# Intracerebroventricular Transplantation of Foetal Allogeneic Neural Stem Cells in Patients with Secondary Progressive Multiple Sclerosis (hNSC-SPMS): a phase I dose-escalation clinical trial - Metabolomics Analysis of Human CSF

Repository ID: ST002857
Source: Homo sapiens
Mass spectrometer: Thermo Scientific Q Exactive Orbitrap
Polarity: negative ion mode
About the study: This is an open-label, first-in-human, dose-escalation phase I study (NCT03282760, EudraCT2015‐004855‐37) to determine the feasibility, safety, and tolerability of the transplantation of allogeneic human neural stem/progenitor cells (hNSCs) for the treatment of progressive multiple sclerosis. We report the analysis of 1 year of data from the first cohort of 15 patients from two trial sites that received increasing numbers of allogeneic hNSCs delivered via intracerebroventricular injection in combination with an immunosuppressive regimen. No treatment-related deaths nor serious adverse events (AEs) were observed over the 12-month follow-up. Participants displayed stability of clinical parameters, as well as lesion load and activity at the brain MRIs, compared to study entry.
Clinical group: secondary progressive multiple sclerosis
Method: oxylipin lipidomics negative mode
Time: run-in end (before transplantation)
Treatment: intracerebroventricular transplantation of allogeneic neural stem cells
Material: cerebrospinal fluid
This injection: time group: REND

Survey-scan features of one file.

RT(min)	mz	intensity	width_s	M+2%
3.72	249.1531	2.4e4	12	-
3.73	329.2334	1.8e5	3	-
3.73	301.0056	8.2e4	3	-
3.73	683.3355	5.5e4	2	-
3.73	116.9196	5.0e4	23	-
3.73	118.9256	4.9e4	17	-
3.73	559.0882	3.0e4	2	-
3.73	363.0425	2.9e4	8	-
3.73	257.1030	2.5e4	4	-
3.73	319.0337	2.3e4	7	-
3.73	353.0134	2.2e4	3	-
3.73	413.1550	2.2e4	16	-
3.73	243.1237	2.1e4	19	-
3.73	113.0595	1.9e4	24	-
3.73	301.0231	2.6e5	3	-
3.73	315.1368	2.2e5	2	-
3.73	255.2329	2.0e5	4	-
3.73	367.0291	1.7e5	2	55
3.73	558.1191	1.3e5	3	-
3.73	503.2288	1.2e5	3	-
3.73	241.0023	1.1e5	2	-
3.73	282.9947	7.8e4	3	-
3.73	421.0843	7.2e4	2	-
3.73	345.2283	7.0e4	2	-
3.73	173.0810	6.2e4	43	-
3.73	669.4378	5.5e4	2	-
3.73	283.2644	5.0e4	45	-
3.73	243.0178	5.0e4	2	-
3.73	554.1253	4.6e4	2	-
3.73	626.1074	3.8e4	3	-
3.73	157.0496	3.0e4	25	-
3.73	517.2436	2.8e4	2	-
3.73	658.1344	2.8e4	2	-
3.73	562.1255	2.8e4	1	-
3.73	179.0704	2.6e4	33	-
3.73	253.1442	2.3e4	12	-
3.73	513.1216	2.2e4	2	-
3.73	174.0011	2.0e4	23	-
3.73	297.1337	1.9e4	5	-
3.74	375.0244	1.6e5	2	-
3.74	422.1903	1.4e5	19	-
3.74	357.0140	1.2e5	3	16
3.74	315.0580	1.1e5	3	-
3.74	259.0130	7.3e4	2	-
3.74	351.0344	6.9e4	3	-
3.74	573.3649	6.2e4	2	-
3.74	323.2204	5.5e4	3	-
3.74	208.9757	3.5e4	3	-
3.74	204.9399	3.0e4	23	-
3.74	302.0226	2.9e4	3	-
3.74	127.0381	2.6e4	6	-
3.74	241.2169	2.5e4	4	-
3.74	671.1000	2.2e4	7	-
3.74	257.1394	2.1e4	24	-
3.74	397.2208	2.0e4	3	-
3.75	283.1105	2.2e5	2	-
3.75	221.1543	2.1e5	2	-
3.75	361.1634	1.4e5	2	-
3.75	227.1649	8.8e4	15	-
3.75	411.1580	6.1e4	15	-
3.75	309.0835	5.2e4	3	-
3.75	220.1464	5.0e4	2	-
3.75	353.0311	3.0e4	4	-
3.75	361.0632	2.8e4	2	-
3.75	405.0893	2.6e4	3	-
3.75	271.1554	2.1e4	10	-
3.75	193.0863	1.9e4	9	-
3.75	387.1940	9.1e4	2	-
3.75	431.2649	4.4e4	2	-
3.75	269.1762	2.0e4	9	-
3.75	177.0912	2.0e4	3	-
3.75	160.9977	1.8e4	11	-
3.76	695.2998	4.0e4	2	-
3.77	257.1757	2.2e5	2	-
3.77	467.2648	8.2e4	2	-
3.77	237.0437	7.2e4	3	-
3.77	279.1580	5.0e4	2	-
3.77	253.0750	4.2e4	3	-
3.77	385.1784	3.3e4	2	-
3.77	331.2492	2.4e4	3	-
3.78	445.2959	6.5e4	3	-
3.78	393.2283	5.9e4	2	-
3.78	315.1811	3.6e4	3	-
3.79	155.1067	2.1e4	9	-
3.80	431.2195	7.8e4	2	-
3.80	433.2170	2.7e4	2	-
3.80	221.1181	1.9e4	18	-
3.80	365.1945	1.8e4	2	-
3.80	343.2125	7.5e4	3	-
3.80	464.2369	4.0e4	19	-
3.80	341.2333	2.9e4	5	-
3.82	285.1343	1.5e5	2	-
3.82	211.0606	4.1e4	2	-
3.82	431.2649	4.5e4	2	-
3.82	327.1638	2.7e4	3	-
3.83	761.3549	2.5e4	8	-
3.83	449.3270	2.3e4	2	-
3.84	375.0245	1.9e5	2	-
3.84	357.0140	1.3e5	3	-
3.84	315.1369	4.7e4	3	-
3.84	439.1528	3.3e4	18	-
3.84	359.0108	2.3e4	3	-
3.84	425.0535	6.3e4	2	-
3.85	150.9877	1.8e5	2	-
3.85	431.0326	1.3e5	3	22
3.85	243.1964	9.7e4	3	-
3.85	137.0264	9.4e4	3	-
3.85	387.9883	7.3e4	3	-
3.85	390.0766	7.2e4	3	-
3.85	435.0820	6.3e4	2	-
3.85	323.1841	5.8e4	3	-
3.85	391.0727	4.8e4	2	-
3.85	353.0405	4.3e4	3	-
3.85	383.9500	3.2e4	2	-
3.85	449.0434	2.9e4	4	-
3.85	386.9522	2.7e4	3	-
3.85	168.9984	2.6e4	2	-
3.85	226.9867	2.2e4	3	-
3.85	168.0187	2.6e5	2	-
3.85	195.0143	2.4e5	2	-
3.85	209.0666	2.2e5	3	-
3.85	483.9982	1.6e5	3	15
3.85	288.0619	1.1e5	2	-
3.85	275.0364	1.0e5	3	-
3.85	475.1973	7.5e4	2	-
3.85	384.9902	7.0e4	3	-
3.85	384.9498	6.8e4	3	-
3.85	211.0458	5.3e4	2	-
3.85	382.9491	5.1e4	3	-
3.85	381.9502	4.9e4	3	-
3.85	277.0334	4.3e4	3	-
3.85	289.0588	4.2e4	2	-
3.85	378.9512	4.1e4	3	-
3.85	495.2636	3.9e4	2	-
3.85	495.2996	3.2e4	2	-
3.85	213.0252	2.8e4	2	-
3.85	196.0139	2.7e4	2	-
3.85	319.0333	2.6e4	2	-
3.85	157.1224	2.4e4	4	-
3.85	197.0113	1.9e4	2	-
3.85	214.1527	1.9e4	24	-
3.86	333.1380	1.6e5	2	-
3.86	285.5666	5.4e4	2	-
3.86	329.0915	3.9e4	3	-
3.86	380.9491	2.4e4	2	-
3.87	361.0632	1.9e5	3	11
3.87	316.0569	1.6e5	3	-
3.87	317.0541	1.1e5	3	-
3.87	267.1238	7.1e4	2	-
3.87	241.1807	6.5e4	61	-
3.87	222.6792	5.7e4	8	-
3.87	351.0344	4.3e4	3	-
3.87	311.2229	2.9e4	18	-
3.87	253.1808	2.1e4	7	-
3.87	378.2760	2.5e4	11	-
3.88	327.2176	2.8e4	30	-
3.88	353.0309	1.9e4	2	-
3.89	387.2860	1.9e5	2	-
3.89	197.1539	4.4e4	4	-
3.89	293.1432	3.8e4	2	-
3.89	375.0243	2.1e5	3	16
3.89	357.0140	1.8e5	3	18
3.89	241.1442	9.4e4	5	-
3.89	501.0512	3.4e4	5	-
3.89	253.2170	2.0e4	8	-
3.90	448.1739	3.0e5	2	-
3.90	461.1953	2.2e5	2	-
3.90	430.2609	1.1e5	2	-
3.90	503.2403	1.1e5	2	-
3.90	479.1594	7.4e4	2	-
3.90	180.9722	7.1e4	5	-
3.90	431.4317	6.9e4	2	-
3.90	526.1077	6.8e4	2	-
3.90	467.1621	6.8e4	2	-
3.90	428.1846	5.9e4	2	-
3.90	469.2100	5.9e4	2	-
3.90	386.2902	4.9e4	2	-
3.90	517.2190	4.7e4	2	-
3.90	503.2055	4.7e4	2	-
3.90	107.9217	4.3e4	1	-
3.90	470.1946	4.1e4	1	-
3.90	430.9283	4.0e4	3	-
3.90	323.2202	3.4e4	6	-
3.90	285.1262	2.9e4	2	-
3.90	585.2849	2.6e4	4	-
3.90	128.9583	2.4e4	3	-
3.90	165.0580	2.0e4	3	-
3.90	483.1550	2.4e5	2	-
3.90	473.1951	2.2e5	2	-
3.90	240.0634	1.3e5	3	-
3.90	159.9746	1.3e5	49	-
3.90	499.1728	1.0e5	2	-
3.90	771.3644	7.5e4	1	-
3.90	484.2113	7.5e4	2	-
3.90	545.1624	6.9e4	2	-
3.90	211.0605	6.8e4	3	-
3.90	474.1906	5.8e4	2	-
3.90	311.0628	4.8e4	2	-
3.90	534.1078	4.4e4	2	-
3.90	641.4196	4.0e4	2	-
